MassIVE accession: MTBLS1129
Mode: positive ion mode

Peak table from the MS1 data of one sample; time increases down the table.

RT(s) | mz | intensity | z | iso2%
164 | 517.259 | 3.7e3 | 2 | -
164 | 737.890 | 3.5e3 | 2 | -
164 | 497.503 | 3.5e3 | - | -
164 | 504.580 | 3.2e3 | 3 | -
165 | 637.977 | 5.0e3 | - | -
165 | 737.390 | 4.5e3 | 2 | -
165 | 478.487 | 1.8e4 | - | -
165 | 478.236 | 1.7e4 | 2 | -
165 | 637.313 | 1.0e4 | 3 | -
165 | 478.987 | 4.6e3 | - | -
165 | 600.873 | 3.0e3 | - | -
165 | 487.975 | 2.7e3 | - | -
165 | 400.584 | 1.1e4 | 3 | -
165 | 538.780 | 1.1e4 | 2 | -
165 | 453.209 | 8.7e3 | - | -
165 | 431.241 | 5.0e3 | - | -
165 | 430.995 | 4.7e3 | - | -
165 | 574.323 | 4.1e3 | 3 | -
165 | 487.726 | 3.2e3 | 2 | -
166 | 538.530 | 1.0e4 | 2 | -
166 | 300.199 | 1.4e4 | 2 | -
166 | 688.773 | 6.7e3 | 2 | -
166 | 263.138 | 6.0e3 | - | -
166 | 669.796 | 4.2e3 | - | -
166 | 282.903 | 3.8e3 | - | -
166 | 343.130 | 1.9e4 | 1 | -
166 | 580.088 | 4.0e3 | - | -
166 | 360.236 | 3.4e3 | - | -
166 | 772.776 | 3.1e3 | 3 | -
167 | 215.092 | 4.4e3 | - | -
167 | 579.835 | 3.1e3 | 2 | -
167 | 248.223 | 1.4e4 | - | -
167 | 442.927 | 1.3e4 | - | -
167 | 663.884 | 7.4e3 | 2 | -
167 | 882.564 | 6.1e3 | 1 | -
167 | 294.862 | 2.9e3 | 3 | -
167 | 455.574 | 2.9e3 | 3 | -
168 | 441.788 | 6.9e3 | 2 | -
168 | 451.214 | 4.9e3 | - | -
168 | 446.260 | 4.2e3 | - | -
